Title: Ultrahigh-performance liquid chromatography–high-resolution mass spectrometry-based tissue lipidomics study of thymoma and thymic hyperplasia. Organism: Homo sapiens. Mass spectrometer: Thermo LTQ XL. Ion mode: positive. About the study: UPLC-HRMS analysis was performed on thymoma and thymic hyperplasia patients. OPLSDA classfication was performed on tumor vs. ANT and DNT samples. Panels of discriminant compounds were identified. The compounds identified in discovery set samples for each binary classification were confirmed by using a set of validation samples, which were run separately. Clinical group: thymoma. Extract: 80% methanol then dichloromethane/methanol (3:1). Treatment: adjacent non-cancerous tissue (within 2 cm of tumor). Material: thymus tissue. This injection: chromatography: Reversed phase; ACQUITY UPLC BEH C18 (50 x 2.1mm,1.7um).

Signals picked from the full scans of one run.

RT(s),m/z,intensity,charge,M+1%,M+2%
73,622.405,2.7e4,1,32,-
73,516.365,1.1e4,-,-,-
73,579.423,7.7e3,-,-,-
73,511.517,7.3e3,-,-,-
73,459.413,5.6e3,-,-,-
73,680.446,4.9e3,-,-,-
73,409.370,4.6e3,-,-,-
73,444.376,3.3e3,-,-,-
74,474.356,4.2e4,1,20,-
74,423.429,7.2e3,-,-,-
74,488.334,5.5e3,-,-,-
74,399.320,5.4e3,-,-,-
74,557.412,4.1e3,-,-,-
75,227.212,4.8e4,-,-,-
75,448.184,4.3e4,1,12,10
75,328.320,2.3e4,1,18,-
75,439.318,6.9e3,-,-,-
75,274.280,6.1e3,-,-,-
75,561.534,5.4e3,-,-,-
75,457.328,5.2e3,-,-,-
75,648.420,5.1e3,-,-,-
75,431.156,4.9e3,-,-,-
75,273.290,4.8e3,-,-,-
75,596.353,4.6e3,-,-,-
75,482.150,3.3e3,-,-,-
76,327.336,6.6e4,1,13,-
76,428.408,2.8e4,1,14,-
76,371.100,2.8e4,-,-,-
76,458.304,1.9e4,1,21,-
76,270.242,1.9e4,-,-,-
76,623.527,1.4e4,-,-,-
76,550.384,1.0e4,1,25,-
76,472.355,6.4e3,-,-,-
76,228.189,6.2e3,-,-,-
76,438.239,5.4e3,-,-,-
76,535.397,4.3e3,-,-,-
77,272.222,6.8e4,1,9,-
77,408.366,1.8e4,-,-,-
77,665.574,1.5e4,1,36,-
77,366.230,1.2e4,1,18,-
77,532.224,8.6e3,-,-,-
77,444.360,7.2e3,-,-,-
77,258.279,5.8e3,-,-,-
77,647.500,5.4e3,-,-,-
77,411.251,5.1e3,-,-,-
77,530.381,4.9e3,-,-,-
77,805.538,4.6e3,-,-,-
77,398.246,4.3e3,-,-,-
78,256.227,4.1e4,1,10,-
78,585.530,2.3e4,1,33,-
78,694.462,2.3e4,1,28,-
78,732.477,1.1e4,1,50,-
78,502.349,9.3e3,-,-,-
78,788.540,6.3e3,-,-,-
78,664.415,6.0e3,1,34,-
78,963.790,5.8e3,-,-,-
78,413.321,5.4e3,-,-,-
78,813.499,4.3e3,-,-,-
78,674.436,4.2e3,-,-,-
78,704.498,4.2e3,-,-,-
79,682.517,3.1e4,1,36,-
79,1198.022,1.4e4,-,-,-
79,580.358,1.3e4,1,36,-
79,534.353,1.1e4,1,22,-
79,693.478,6.6e3,-,-,-
79,696.504,6.2e3,-,-,-
79,786.524,5.5e3,1,68,-
79,770.488,5.5e3,-,-,-
79,236.167,5.2e3,-,-,-
79,380.314,4.0e3,-,-,-
79,636.509,3.9e3,-,-,-
79,831.553,3.9e3,-,-,-
79,1036.750,3.7e3,-,-,-
79,650.400,3.4e3,-,-,-
80,508.338,6.0e4,1,23,4
80,966.787,2.5e4,1,58,19
80,634.535,2.1e4,-,-,-
80,105.042,1.9e4,-,-,-
80,146.164,1.4e4,-,-,-
80,437.191,1.0e4,-,-,-
80,131.085,8.0e3,-,-,-
80,198.185,7.5e3,-,-,-
80,406.327,7.3e3,-,-,-
80,193.158,6.5e3,-,-,-
80,374.301,5.2e3,-,-,-
80,282.267,5.0e3,-,-,-
80,1012.791,4.9e3,-,-,-
80,320.234,4.2e3,-,-,-
80,689.576,3.8e3,-,-,-
80,802.520,3.7e3,-,-,-
80,109.100,3.6e3,-,-,-
80,753.503,3.5e3,-,-,-
81,685.517,7.1e4,1,29,7
81,348.310,5.3e4,-,-,-
81,163.148,3.5e4,-,-,-
81,667.595,3.3e4,1,33,8
81,707.499,2.6e4,1,42,-
81,226.180,2.6e4,-,-,-
81,209.153,2.5e4,-,-,-
81,690.530,2.5e4,-,-,-
81,364.341,2.2e4,1,16,-
81,191.142,2.1e4,-,-,-
81,793.623,1.6e4,1,46,-
81,771.642,1.5e4,1,37,-
81,549.317,1.1e4,-,-,-
81,916.750,1.0e4,-,-,-
81,196.791,1.0e4,-,-,-
81,745.511,9.2e3,1,45,-
81,250.177,9.0e3,-,-,-
81,683.536,8.0e3,-,-,-
81,107.085,7.9e3,-,-,-
81,273.493,7.7e3,-,-,-
81,198.679,7.3e3,-,-,-
81,266.172,7.0e3,-,-,-
81,208.169,6.8e3,-,-,-
81,209.177,6.7e3,-,-,-
81,313.273,6.7e3,-,-,-
81,149.132,5.8e3,-,-,-
81,453.165,5.7e3,-,-,-
81,122.080,5.5e3,-,-,-
81,769.468,5.3e3,-,-,-
81,706.503,4.9e3,-,-,-
81,445.371,4.4e3,-,-,-
81,920.684,4.3e3,-,-,-
81,888.557,3.6e3,-,-,-
81,636.443,3.6e3,-,-,-
81,988.768,3.3e3,-,-,-
82,401.247,4.6e4,1,15,-
82,227.164,4.1e4,1,12,-
82,686.570,2.9e4,1,35,-
82,303.308,1.7e4,-,-,-
82,340.392,1.2e4,-,-,-
82,308.294,1.2e4,-,-,-
82,331.283,1.2e4,-,-,-
82,196.789,1.1e4,-,-,-
82,403.351,9.8e3,-,-,-
82,612.553,9.1e3,-,-,-
82,181.158,9.0e3,-,-,-
82,294.278,8.4e3,-,-,-
82,1199.029,7.9e3,-,-,-
82,211.169,7.9e3,-,-,-
82,688.452,6.4e3,-,-,-
82,447.251,6.0e3,-,-,-
82,429.272,5.3e3,-,-,-
82,589.564,5.2e3,-,-,-
82,616.174,4.1e3,-,-,-
82,801.485,3.6e3,-,-,-
83,664.452,1.7e4,1,38,-
83,415.235,1.5e4,1,17,-
83,431.374,8.4e3,-,-,-
83,635.480,7.0e3,-,-,-
83,296.294,6.8e3,-,-,-
83,431.397,6.2e3,-,-,-
83,608.389,6.0e3,-,-,-
83,488.392,5.9e3,-,-,-
83,535.225,5.5e3,-,-,-
83,431.399,3.9e3,-,-,-
83,828.535,3.6e3,1,75,-
84,461.303,2.0e4,1,27,-
84,714.602,1.8e4,1,37,-
84,527.334,1.4e4,1,35,-
84,196.786,6.9e3,-,-,-
84,876.656,5.9e3,-,-,-
84,713.605,5.7e3,-,-,-
84,166.086,4.4e3,-,-,-
84,622.369,3.4e3,-,-,-
84,469.232,3.3e3,-,-,-
85,320.315,2.2e4,-,-,-
85,879.610,6.7e3,2,54,-
85,488.371,6.5e3,-,-,-
85,832.631,6.0e3,1,51,-
85,690.468,5.6e3,-,-,-
85,857.595,5.0e3,2,126,-
85,546.434,4.9e3,-,-,-
85,577.742,4.8e3,3,125,-
85,904.549,4.4e3,1,51,-
85,316.308,3.5e3,-,-,-
86,572.392,5.8e4,1,20,4
86,111.091,4.8e4,-,-,-
86,350.304,5.1e3,-,-,-
86,836.087,4.8e3,2,71,-
86,428.327,4.5e3,-,-,-
86,348.346,3.9e3,-,-,-
87,115.122,5.2e4,-,-,-
87,563.066,7.0e3,3,68,-
87,170.066,4.1e3,-,-,-
87,788.605,4.0e3,-,-,-
88,113.107,6.2e4,-,-,-
88,130.158,4.9e4,1,5,-
88,835.583,9.6e3,1,35,-
88,124.038,3.4e3,-,-,-
89,678.468,6.6e4,1,26,6
89,186.043,4.3e4,-,-,-
89,606.507,1.2e4,1,40,-
89,615.579,1.0e4,1,48,-
89,813.569,8.8e3,2,55,-
89,196.791,5.9e3,-,-,-
89,667.610,4.1e3,-,-,-
89,413.408,3.8e3,-,-,-
89,427.424,3.7e3,-,-,-
89,205.074,3.3e3,-,-,-
90,379.367,6.0e4,1,15,-
90,558.435,3.9e4,1,19,-
90,351.336,2.4e4,1,15,-
90,791.557,8.7e3,2,80,-
90,510.389,5.6e3,-,-,-
90,533.715,3.5e3,3,128,-
91,426.465,2.6e4,1,17,-
91,262.252,4.3e3,-,-,-
92,466.327,6.5e3,-,-,-
92,540.423,5.1e3,-,-,-
92,700.553,3.9e3,-,-,-
92,744.580,3.9e3,-,-,-
92,378.999,3.6e3,-,-,-
92,259.965,3.5e3,-,-,-
93,769.543,9.3e3,2,88,-
94,747.531,1.2e4,2,85,-
94,526.443,8.0e3,1,26,-
94,632.521,4.3e3,1,53,-
94,524.427,3.4e3,-,-,-
94,519.040,3.4e3,-,-,-
96,836.598,3.1e4,1,38,9
96,725.517,1.5e4,2,84,-
96,143.154,1.3e4,-,-,-
96,852.591,4.8e3,1,47,-
96,158.117,4.5e3,-,-,-
97,115.122,5.8e4,-,-,-
97,482.381,7.5e3,1,34,-
98,111.091,5.3e4,-,-,-
98,703.505,1.9e4,2,59,-
98,656.527,5.0e3,-,-,-
99,145.169,6.5e4,-,-,-
99,324.216,2.0e4,1,12,-
99,367.367,1.1e4,1,23,-
99,834.582,8.8e3,-,-,-
99,384.934,7.7e3,-,-,-
99,395.398,6.5e3,-,-,-
99,338.340,4.6e3,-,-,-
99,171.991,4.5e3,-,-,-
100,117.138,3.5e4,-,-,-
100,681.492,2.1e4,2,63,-
100,806.551,1.1e4,1,34,-
100,196.788,5.9e3,-,-,-
100,221.060,5.2e3,-,-,-
100,612.501,4.6e3,-,-,-
101,103.122,1.3e4,-,-,-
101,184.180,1.2e4,-,-,-
101,560.392,8.5e3,-,-,-
101,251.143,7.2e3,-,-,-
101,240.180,5.1e3,-,-,-
102,659.479,1.8e4,2,76,-
102,196.154,4.6e3,-,-,-
104,459.413,9.2e3,-,-,-
105,113.107,6.9e4,-,-,-
105,500.465,6.8e4,1,18,-
105,123.055,4.2e4,-,-,-
105,486.392,2.1e4,1,21,-
105,637.466,1.9e4,2,69,-
105,294.981,3.4e3,-,-,-
106,470.361,3.0e4,1,24,-
106,425.303,1.4e4,1,22,-
106,112.075,6.5e3,-,-,-
106,450.377,5.9e3,-,-,-
106,423.324,5.7e3,-,-,-
106,478.407,3.9e3,-,-,-
106,568.475,3.5e3,-,-,-
107,167.012,5.2e4,1,3,-
107,790.557,3.2e4,1,33,-
107,788.541,3.0e4,1,39,-
107,125.986,1.6e4,-,-,-
107,447.324,1.6e4,1,19,-
107,441.334,8.0e3,-,-,-
107,508.433,5.0e3,-,-,-
107,565.564,3.5e3,-,-,-
108,567.580,5.7e4,1,23,-
108,540.424,2.7e4,1,23,-
108,615.453,1.5e4,2,75,-
108,387.267,7.4e3,-,-,-
108,461.188,5.5e3,-,-,-
108,460.318,3.3e3,-,-,-
109,301.321,1.3e4,-,-,-
109,512.392,1.3e4,1,26,-
109,832.566,5.3e3,-,-,-
109,524.449,4.1e3,-,-,-
109,536.368,3.8e3,-,-,-
110,332.291,5.3e3,-,-,-
110,394.261,4.7e3,-,-,-
110,696.568,3.4e3,-,-,-
110,591.579,3.4e3,-,-,-
111,327.336,6.4e4,1,11,-
111,355.367,2.5e4,1,17,-
111,486.335,6.0e3,-,-,-
111,413.282,4.0e3,-,-,-
113,473.339,8.3e3,1,19,-
113,276.268,5.5e3,-,-,-
113,413.264,3.6e3,-,-,-
113,506.170,3.4e3,-,-,-
113,487.204,3.3e3,-,-,-
114,556.170,4.6e3,1,50,-
115,522.202,3.2e4,1,19,12
115,571.426,1.5e4,2,58,-
115,196.792,6.3e3,-,-,-
115,550.233,6.2e3,1,24,-
116,459.413,1.4e4,1,21,-
116,1080.794,3.8e3,1,44,-
117,549.413,1.0e4,2,53,-
117,484.397,7.1e3,-,-,-
117,151.061,5.0e3,-,-,-
117,198.674,3.4e3,-,-,-
117,256.227,3.3e3,-,-,-
118,456.426,5.4e3,-,-,-
118,456.367,3.8e3,-,-,-
119,272.221,7.1e3,-,-,-
119,512.350,3.5e3,-,-,-
120,353.352,7.4e4,1,13,-
120,527.400,1.1e4,2,45,-
120,416.371,8.2e3,1,21,-
120,1036.767,5.5e3,1,42,-
121,358.307,1.0e4,-,-,-
121,371.314,7.8e3,-,-,-
121,388.340,6.6e3,-,-,-
121,764.594,4.5e3,1,42,-
121,536.368,4.3e3,-,-,-
123,475.282,8.6e3,1,22,-
123,746.592,8.4e3,-,-,-
123,857.548,8.3e3,1,53,18
123,825.530,4.7e3,-,-,-
123,850.612,4.7e3,1,47,-
123,903.553,4.0e3,-,-,-
123,1099.885,4.0e3,1,77,-
123,341.303,3.6e3,-,-,-
124,742.634,7.0e4,1,30,7
124,747.589,5.3e4,1,35,6
124,489.335,4.6e4,1,19,-
124,381.296,2.4e4,-,-,-
124,443.266,1.6e4,1,21,-
124,763.561,1.6e4,1,44,-
124,563.256,1.5e4,1,25,-
124,739.603,9.4e3,1,37,-
124,801.572,8.8e3,1,34,-
124,809.566,6.5e3,1,31,-
124,816.572,6.0e3,1,54,-
124,1169.848,4.2e3,-,-,-
124,473.303,3.7e3,-,-,-
124,236.167,3.7e3,-,-,-
125,376.341,3.1e4,1,16,-
125,814.555,1.0e4,1,42,-
125,992.740,6.0e3,1,67,32
126,769.668,2.0e4,-,-,-
126,142.026,9.1e3,-,-,-
126,505.387,7.2e3,2,60,-
126,146.165,6.2e3,-,-,-
126,196.785,6.0e3,-,-,-
126,359.314,5.1e3,-,-,-
126,788.675,4.5e3,1,59,-
126,605.302,4.0e3,-,-,-
126,430.367,3.6e3,-,-,-
127,478.387,5.2e3,-,-,-
127,632.452,3.6e3,1,54,56
128,497.264,6.2e3,1,23,-
128,216.195,3.3e3,-,-,-
129,713.543,1.0e4,1,52,-
129,504.404,6.6e3,-,-,-
129,948.715,6.5e3,1,53,-
130,524.428,1.1e4,1,24,-
130,506.418,9.6e3,1,27,-
130,479.371,6.6e3,1,32,-
130,483.373,6.0e3,2,43,-
130,684.199,3.7e3,-,-,-
131,113.107,7.0e4,-,-,-
133,530.345,1.5e4,-,-,-
133,158.117,4.5e3,-,-,-
134,111.091,6.1e4,-,-,-
134,478.175,8.9e3,1,17,-
134,904.689,7.6e3,1,42,-
134,727.558,6.4e3,1,48,-
134,144.138,3.4e3,-,-,-
135,115.122,6.3e4,-,-,-
135,196.789,5.3e3,-,-,-
136,196.787,4.6e3,-,-,-
137,110.059,1.4e4,-,-,-
137,818.587,4.1e3,-,-,-
138,860.663,7.5e3,1,63,-
138,431.177,4.9e3,-,-,-
138,159.149,4.2e3,-,-,-
140,167.154,3.8e3,-,-,-
140,356.939,3.6e3,-,-,-
141,528.496,8.2e3,-,-,-
141,521.115,6.9e3,-,-,-
141,290.283,4.2e3,-,-,-
142,566.174,7.2e4,1,24,13
142,522.114,4.5e3,1,39,-
143,114.091,1.1e4,-,-,-
143,134.986,8.8e3,-,-,-
143,125.070,5.5e3,-,-,-
143,129.101,3.3e3,-,-,-
144,382.285,3.1e4,1,18,-
144,816.637,6.3e3,1,50,-
144,470.454,3.3e3,1,39,-
144,427.342,3.3e3,-,-,-
